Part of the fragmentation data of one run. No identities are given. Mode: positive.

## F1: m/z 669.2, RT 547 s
<peaks>
    120.5 -> 250
    133.0 -> 280
    159.0 -> 870
    226.9 -> 905
    230.9 -> 250
    231.0 -> 285
    252.1 -> 250
    329.2 -> 1000
    362.9 -> 370
    397.2 -> 600
    465.2 -> 265
    539.4 -> 270
    668.9 -> 315
    669.4 -> 410
</peaks>

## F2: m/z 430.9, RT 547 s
<peaks>
    59.3 -> 212
    91.0 -> 356
    123.1 -> 133
    149.0 -> 155
    157.0 -> 159
    159.0 -> 1000
    159.0 -> 201
    160.0 -> 178
    227.0 -> 174
    311.3 -> 216
    321.1 -> 140
    375.3 -> 144
    411.2 -> 205
    412.3 -> 159
</peaks>

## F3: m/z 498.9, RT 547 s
<peaks>
    83.3 -> 109
    91.0 -> 119
    110.1 -> 116
    110.4 -> 124
    144.9 -> 116
    159.0 -> 1000
    160.0 -> 196
    161.0 -> 131
    227.0 -> 379
    228.0 -> 111
    413.3 -> 109
    461.3 -> 111
    495.8 -> 119
    497.3 -> 111
</peaks>

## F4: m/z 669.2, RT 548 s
<peaks>
    73.6 -> 163
    159.0 -> 751
    227.0 -> 1000
    230.9 -> 246
    242.9 -> 163
    263.1 -> 160
    283.3 -> 262
    311.3 -> 208
    362.9 -> 355
    372.1 -> 179
    648.8 -> 182
    651.2 -> 176
    667.1 -> 160
    667.6 -> 166
</peaks>

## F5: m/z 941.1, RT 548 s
<peaks>
    106.5 -> 223
    159.0 -> 481
    178.2 -> 192
    226.8 -> 188
    227.0 -> 1000
    228.0 -> 289
    294.9 -> 212
    329.2 -> 273
    382.3 -> 200
    430.9 -> 292
    446.9 -> 204
    465.2 -> 289
    466.2 -> 261
    669.2 -> 192
</peaks>

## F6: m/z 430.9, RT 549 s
<peaks>
    52.9 -> 253
    56.1 -> 249
    82.3 -> 227
    136.9 -> 188
    150.4 -> 262
    159.0 -> 1000
    159.0 -> 188
    160.0 -> 166
    187.1 -> 231
    227.0 -> 327
    311.3 -> 227
    353.2 -> 201
    375.2 -> 179
    429.3 -> 170
</peaks>

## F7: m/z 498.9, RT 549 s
<peaks>
    65.6 -> 114
    94.7 -> 122
    104.5 -> 130
    106.5 -> 120
    159.0 -> 1000
    217.1 -> 112
    224.8 -> 122
    227.0 -> 787
    298.9 -> 277
    354.1 -> 141
    439.4 -> 138
    496.2 -> 122
    496.3 -> 130
    497.3 -> 117
</peaks>

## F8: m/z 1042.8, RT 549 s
<peaks>
    144.3 -> 98
    159.0 -> 342
    182.6 -> 98
    227.0 -> 1000
    227.0 -> 125
    294.9 -> 183
    362.9 -> 235
    395.9 -> 96
    430.9 -> 330
    431.9 -> 112
    498.9 -> 152
    499.0 -> 107
    683.8 -> 96
    685.4 -> 98
</peaks>

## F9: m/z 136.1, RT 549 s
<peaks>
    66.9 -> 53
    95.1 -> 128
    120.1 -> 521
    121.1 -> 819
    122.1 -> 426
    122.8 -> 181
    122.8 -> 394
    136.1 -> 1000
</peaks>

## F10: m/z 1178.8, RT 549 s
<peaks>
    226.2 -> 112
    227.0 -> 1000
    228.0 -> 149
    294.9 -> 355
    362.9 -> 344
    405.0 -> 116
    430.9 -> 281
    465.2 -> 182
    498.9 -> 189
    566.9 -> 134
    566.9 -> 160
    634.9 -> 149
    647.5 -> 127
    702.9 -> 164
</peaks>

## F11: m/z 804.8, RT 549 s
<peaks>
    123.0 -> 249
    159.0 -> 399
    192.6 -> 296
    227.0 -> 1000
    291.2 -> 239
    294.9 -> 399
    329.2 -> 301
    330.3 -> 239
    362.9 -> 418
    365.2 -> 277
    465.2 -> 385
    610.9 -> 338
    802.2 -> 244
    804.6 -> 253
</peaks>

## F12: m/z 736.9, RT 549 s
<peaks>
    159.0 -> 626
    214.0 -> 268
    227.0 -> 1000
    263.1 -> 258
    265.1 -> 268
    294.9 -> 363
    315.2 -> 332
    329.2 -> 684
    329.3 -> 311
    362.9 -> 432
    463.2 -> 321
    670.5 -> 284
    736.5 -> 342
    736.8 -> 284
</peaks>

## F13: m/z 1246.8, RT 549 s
<peaks>
    54.9 -> 312
    75.2 -> 307
    159.0 -> 527
    227.0 -> 1000
    227.0 -> 293
    253.6 -> 239
    294.9 -> 249
    362.9 -> 419
    430.9 -> 473
    498.9 -> 351
    499.0 -> 244
    702.9 -> 342
    770.8 -> 263
    1102.9 -> 268
</peaks>

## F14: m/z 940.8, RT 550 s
<peaks>
    51.2 -> 203
    89.5 -> 196
    95.1 -> 185
    186.0 -> 206
    227.0 -> 1000
    276.9 -> 189
    327.3 -> 256
    372.9 -> 185
    430.9 -> 334
    465.2 -> 214
    498.9 -> 224
    566.9 -> 203
    770.9 -> 228
    940.8 -> 210
</peaks>

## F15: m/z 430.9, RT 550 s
<peaks>
    51.2 -> 176
    91.0 -> 161
    94.2 -> 114
    122.5 -> 176
    148.4 -> 161
    156.9 -> 117
    157.4 -> 132
    159.0 -> 1000
    227.0 -> 417
    227.0 -> 154
    244.3 -> 135
    319.2 -> 114
    373.3 -> 139
    431.3 -> 168
</peaks>

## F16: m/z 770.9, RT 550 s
<peaks>
    65.7 -> 45
    91.0 -> 51
    159.0 -> 481
    162.9 -> 51
    226.6 -> 46
    227.0 -> 1000
    228.0 -> 74
    294.9 -> 148
    362.9 -> 197
    363.0 -> 57
    430.9 -> 140
    498.9 -> 58
    566.9 -> 45
    770.6 -> 89
</peaks>

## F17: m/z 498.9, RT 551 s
<peaks>
    68.1 -> 152
    82.8 -> 159
    91.0 -> 278
    134.1 -> 175
    146.3 -> 188
    159.0 -> 1000
    162.9 -> 149
    163.9 -> 168
    226.9 -> 770
    230.9 -> 146
    271.2 -> 204
    371.2 -> 165
    461.3 -> 172
    496.8 -> 175
</peaks>

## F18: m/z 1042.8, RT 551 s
<peaks>
    58.8 -> 129
    58.9 -> 144
    157.0 -> 131
    159.0 -> 373
    208.5 -> 151
    227.0 -> 1000
    228.0 -> 173
    294.9 -> 162
    362.9 -> 652
    363.9 -> 133
    430.9 -> 745
    498.9 -> 326
    566.9 -> 131
    635.9 -> 137
</peaks>

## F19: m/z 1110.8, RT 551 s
<peaks>
    105.7 -> 102
    159.0 -> 133
    227.0 -> 1000
    228.6 -> 119
    294.9 -> 178
    362.9 -> 153
    430.9 -> 458
    453.2 -> 100
    462.4 -> 102
    498.9 -> 133
    499.9 -> 102
    566.9 -> 180
    567.0 -> 125
    634.9 -> 125
</peaks>

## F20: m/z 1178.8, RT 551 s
<peaks>
    159.0 -> 258
    226.6 -> 223
    227.0 -> 1000
    227.0 -> 236
    271.0 -> 245
    312.0 -> 227
    362.9 -> 249
    430.9 -> 515
    498.9 -> 588
    566.9 -> 275
    634.9 -> 275
    660.9 -> 266
    703.0 -> 253
    859.6 -> 236
</peaks>

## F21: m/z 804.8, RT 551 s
<peaks>
    58.6 -> 168
    159.0 -> 204
    227.0 -> 1000
    253.1 -> 150
    329.2 -> 210
    362.8 -> 153
    399.2 -> 153
    406.8 -> 192
    430.9 -> 153
    431.9 -> 162
    566.9 -> 162
    594.0 -> 156
    608.8 -> 186
    694.8 -> 156
</peaks>

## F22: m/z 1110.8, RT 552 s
<peaks>
    74.3 -> 127
    123.9 -> 122
    159.0 -> 157
    225.9 -> 165
    227.0 -> 1000
    228.0 -> 152
    362.9 -> 398
    430.9 -> 431
    431.9 -> 173
    498.9 -> 127
    500.9 -> 175
    566.9 -> 325
    634.9 -> 142
    701.8 -> 140
</peaks>

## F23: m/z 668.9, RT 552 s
<peaks>
    91.0 -> 314
    108.4 -> 359
    114.1 -> 307
    135.0 -> 301
    159.0 -> 562
    227.0 -> 1000
    230.9 -> 320
    264.9 -> 307
    305.2 -> 301
    329.2 -> 601
    451.9 -> 353
    520.3 -> 340
    666.5 -> 340
    667.0 -> 346
</peaks>

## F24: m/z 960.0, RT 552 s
<peaks>
    158.9 -> 342
    159.0 -> 281
    162.9 -> 268
    226.9 -> 1000
    259.3 -> 293
    269.1 -> 311
    294.9 -> 262
    358.7 -> 262
    403.8 -> 329
    458.3 -> 268
    471.3 -> 274
    655.6 -> 311
    735.4 -> 311
    957.5 -> 299
</peaks>

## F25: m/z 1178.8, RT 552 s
<peaks>
    159.0 -> 158
    227.0 -> 1000
    228.0 -> 148
    285.1 -> 151
    294.9 -> 326
    362.9 -> 347
    430.9 -> 512
    431.9 -> 247
    465.2 -> 168
    498.9 -> 333
    548.2 -> 210
    566.9 -> 254
    586.0 -> 155
    942.3 -> 189
</peaks>

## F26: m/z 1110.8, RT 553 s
<peaks>
    87.3 -> 382
    133.2 -> 361
    159.0 -> 361
    227.0 -> 1000
    294.9 -> 312
    295.9 -> 333
    362.9 -> 646
    401.3 -> 333
    430.9 -> 521
    431.0 -> 361
    431.0 -> 403
    498.9 -> 340
    566.9 -> 444
    610.8 -> 312
</peaks>

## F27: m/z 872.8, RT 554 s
<peaks>
    159.0 -> 1000
    192.8 -> 322
    199.3 -> 393
    227.0 -> 428
    227.0 -> 256
    239.1 -> 256
    329.2 -> 417
    338.9 -> 315
    357.2 -> 310
    362.9 -> 494
    401.2 -> 280
    430.9 -> 363
    486.3 -> 274
    868.8 -> 262
</peaks>

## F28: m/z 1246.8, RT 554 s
<peaks>
    163.8 -> 343
    219.4 -> 329
    227.0 -> 1000
    362.9 -> 459
    414.0 -> 329
    430.9 -> 301
    498.9 -> 938
    529.2 -> 301
    566.9 -> 390
    702.8 -> 301
    855.7 -> 336
    968.2 -> 301
    1004.2 -> 308
    1190.7 -> 308
</peaks>

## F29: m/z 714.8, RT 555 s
<peaks>
    159.0 -> 657
    175.6 -> 321
    227.0 -> 1000
    240.9 -> 306
    242.9 -> 545
    289.1 -> 410
    298.9 -> 373
    311.9 -> 306
    329.2 -> 313
    356.8 -> 358
    454.8 -> 336
    560.8 -> 410
    645.3 -> 396
    679.9 -> 492
</peaks>

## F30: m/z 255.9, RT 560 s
<peaks>
    93.2 -> 538
    116.0 -> 473
    148.9 -> 441
    149.6 -> 441
    150.9 -> 516
    151.9 -> 817
    158.9 -> 957
    174.9 -> 473
    176.9 -> 1000
    186.9 -> 484
    200.9 -> 505
    216.9 -> 495
    217.9 -> 527
    256.3 -> 516
</peaks>

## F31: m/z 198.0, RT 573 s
<peaks>
    98.0 -> 358
    107.1 -> 331
    116.9 -> 311
    117.0 -> 331
    122.9 -> 507
    124.0 -> 304
    139.0 -> 311
    141.0 -> 635
    142.5 -> 331
    157.0 -> 581
    159.0 -> 291
    168.9 -> 351
    170.9 -> 358
    175.0 -> 1000
</peaks>

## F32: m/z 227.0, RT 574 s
<peaks>
    121.0 -> 540
    133.4 -> 431
    142.4 -> 445
    150.9 -> 525
    157.0 -> 1000
    158.0 -> 423
    161.4 -> 365
    169.9 -> 365
    171.0 -> 453
    179.0 -> 453
    184.0 -> 409
    185.0 -> 372
    187.5 -> 380
    197.0 -> 438
</peaks>

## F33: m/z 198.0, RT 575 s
<peaks>
    58.2 -> 397
    80.1 -> 365
    112.1 -> 341
    121.0 -> 1000
    139.0 -> 770
    141.0 -> 817
    141.9 -> 397
    157.0 -> 397
    157.3 -> 365
    159.0 -> 516
    175.0 -> 1000
    177.0 -> 341
    186.9 -> 365
    193.0 -> 405
</peaks>

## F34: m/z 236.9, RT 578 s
<peaks>
    109.0 -> 479
    125.9 -> 531
    160.3 -> 449
    165.9 -> 1000
    168.9 -> 490
    174.9 -> 449
    178.9 -> 449
    180.0 -> 500
    183.9 -> 449
    185.9 -> 490
    186.9 -> 816
    214.0 -> 582
    231.9 -> 561
    235.0 -> 877
</peaks>

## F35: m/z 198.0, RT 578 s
<peaks>
    58.4 -> 333
    75.7 -> 289
    84.5 -> 328
    121.0 -> 895
    122.9 -> 428
    135.0 -> 317
    139.0 -> 717
    141.0 -> 450
    151.0 -> 283
    157.0 -> 855
    157.1 -> 328
    159.0 -> 628
    175.0 -> 1000
    175.0 -> 461
</peaks>

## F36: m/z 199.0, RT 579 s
<peaks>
    54.5 -> 302
    121.0 -> 750
    122.9 -> 546
    133.0 -> 355
    134.9 -> 308
    139.0 -> 529
    141.0 -> 448
    149.0 -> 302
    157.0 -> 622
    158.0 -> 518
    159.0 -> 494
    175.0 -> 1000
    177.0 -> 488
    194.9 -> 384
</peaks>

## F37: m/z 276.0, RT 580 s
<peaks>
    90.0 -> 226
    135.9 -> 202
    149.9 -> 226
    167.9 -> 307
    168.9 -> 486
    183.9 -> 307
    186.0 -> 245
    198.9 -> 1000
    204.0 -> 272
    216.9 -> 739
    235.0 -> 720
    235.9 -> 218
    236.9 -> 202
    240.4 -> 218
</peaks>

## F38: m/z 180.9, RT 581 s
<peaks>
    97.7 -> 531
    98.0 -> 427
    101.9 -> 552
    113.0 -> 573
    114.0 -> 427
    116.9 -> 1000
    119.0 -> 479
    126.0 -> 479
    134.9 -> 542
    154.9 -> 396
    160.5 -> 479
    166.9 -> 417
    167.9 -> 438
    175.0 -> 479
</peaks>

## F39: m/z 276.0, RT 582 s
<peaks>
    105.1 -> 236
    118.5 -> 316
    161.3 -> 253
    165.9 -> 253
    166.9 -> 427
    180.9 -> 524
    183.9 -> 520
    186.0 -> 227
    186.9 -> 262
    201.9 -> 231
    201.9 -> 271
    216.9 -> 467
    235.0 -> 1000
    262.9 -> 227
</peaks>

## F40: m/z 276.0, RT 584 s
<peaks>
    68.2 -> 212
    73.8 -> 204
    145.0 -> 204
    165.9 -> 226
    167.9 -> 204
    168.9 -> 288
    169.9 -> 215
    183.9 -> 923
    192.8 -> 197
    198.9 -> 639
    212.9 -> 230
    213.9 -> 219
    216.9 -> 456
    235.0 -> 1000
</peaks>

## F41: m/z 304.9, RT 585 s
<peaks>
    82.8 -> 317
    158.4 -> 335
    209.9 -> 455
    211.9 -> 503
    227.9 -> 712
    237.9 -> 479
    245.9 -> 880
    257.9 -> 497
    257.9 -> 365
    261.9 -> 323
    263.9 -> 1000
    264.9 -> 341
    265.9 -> 329
    276.9 -> 305
</peaks>

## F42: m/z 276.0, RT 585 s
<peaks>
    162.9 -> 229
    163.1 -> 168
    165.9 -> 287
    177.9 -> 192
    183.9 -> 527
    196.9 -> 177
    198.9 -> 503
    201.9 -> 216
    213.5 -> 177
    213.9 -> 265
    216.9 -> 290
    235.0 -> 1000
    258.0 -> 177
    265.4 -> 192
</peaks>

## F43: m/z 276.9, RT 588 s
<peaks>
    65.5 -> 167
    66.1 -> 150
    116.9 -> 167
    168.9 -> 234
    183.9 -> 323
    186.9 -> 220
    195.9 -> 251
    198.9 -> 323
    199.9 -> 212
    200.9 -> 195
    216.9 -> 334
    219.0 -> 170
    235.0 -> 1000
    239.9 -> 156
</peaks>

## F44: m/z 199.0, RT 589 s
<peaks>
    50.8 -> 388
    60.1 -> 303
    121.0 -> 879
    128.9 -> 333
    139.0 -> 461
    141.0 -> 339
    147.9 -> 309
    157.0 -> 1000
    158.0 -> 321
    159.0 -> 836
    173.4 -> 345
    175.0 -> 939
    177.0 -> 497
    193.0 -> 418
</peaks>

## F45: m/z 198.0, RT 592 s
<peaks>
    53.3 -> 281
    54.8 -> 296
    121.0 -> 1000
    123.0 -> 266
    139.0 -> 558
    141.0 -> 583
    157.0 -> 749
    159.0 -> 522
    159.0 -> 809
    162.0 -> 266
    173.9 -> 271
    175.0 -> 693
    177.0 -> 502
    180.0 -> 276
</peaks>

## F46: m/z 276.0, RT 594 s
<peaks>
    116.1 -> 238
    156.9 -> 234
    168.9 -> 238
    180.9 -> 230
    181.9 -> 264
    183.9 -> 283
    186.9 -> 226
    198.9 -> 877
    200.8 -> 245
    200.9 -> 226
    216.9 -> 353
    234.9 -> 1000
    235.9 -> 226
    236.4 -> 234
</peaks>

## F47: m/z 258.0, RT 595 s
<peaks>
    70.6 -> 313
    125.0 -> 301
    130.9 -> 301
    141.0 -> 319
    167.5 -> 349
    168.9 -> 584
    180.9 -> 470
    188.0 -> 361
    192.4 -> 283
    195.4 -> 301
    198.9 -> 1000
    218.9 -> 548
    234.9 -> 934
    236.9 -> 307
</peaks>

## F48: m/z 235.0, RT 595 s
<peaks>
    114.0 -> 455
    116.9 -> 496
    138.9 -> 405
    160.9 -> 430
    169.9 -> 488
    177.6 -> 413
    180.9 -> 1000
    185.9 -> 488
    191.4 -> 421
    191.9 -> 430
    198.9 -> 446
    208.0 -> 438
    208.9 -> 570
    216.9 -> 438
</peaks>

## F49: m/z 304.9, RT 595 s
<peaks>
    159.6 -> 262
    170.0 -> 252
    209.9 -> 556
    218.9 -> 285
    227.9 -> 603
    237.9 -> 505
    237.9 -> 290
    245.9 -> 691
    251.9 -> 276
    252.9 -> 266
    259.9 -> 276
    263.9 -> 1000
    270.0 -> 252
    281.9 -> 276
</peaks>

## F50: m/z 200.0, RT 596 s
<peaks>
    96.9 -> 291
    114.0 -> 366
    117.0 -> 344
    117.9 -> 471
    121.0 -> 427
    122.9 -> 405
    139.0 -> 396
    140.0 -> 392
    141.0 -> 1000
    157.0 -> 974
    159.0 -> 621
    175.0 -> 291
    176.0 -> 366
    177.0 -> 516
</peaks>

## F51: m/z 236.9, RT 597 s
<peaks>
    116.9 -> 333
    143.7 -> 340
    149.9 -> 327
    158.9 -> 353
    168.9 -> 353
    180.9 -> 586
    182.9 -> 373
    186.0 -> 360
    193.4 -> 467
    195.3 -> 433
    208.9 -> 340
    217.9 -> 393
    235.0 -> 400
    235.0 -> 1000
</peaks>

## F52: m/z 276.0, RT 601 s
<peaks>
    132.9 -> 461
    134.9 -> 604
    165.9 -> 505
    167.9 -> 731
    180.9 -> 396
    183.9 -> 846
    186.9 -> 478
    198.9 -> 593
    204.0 -> 489
    216.9 -> 885
    221.4 -> 352
    224.4 -> 450
    235.0 -> 1000
    237.0 -> 539
</peaks>

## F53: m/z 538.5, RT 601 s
<peaks>
    140.0 -> 427
    149.6 -> 382
    179.5 -> 397
    301.5 -> 374
    320.5 -> 397
    330.0 -> 382
    330.5 -> 351
    348.5 -> 481
    350.9 -> 458
    352.4 -> 405
    386.5 -> 412
    395.5 -> 1000
    470.8 -> 366
    514.8 -> 405
</peaks>

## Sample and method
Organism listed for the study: Actinomyces
Acquired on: maXis
Title: ICBG Stuffs Upload
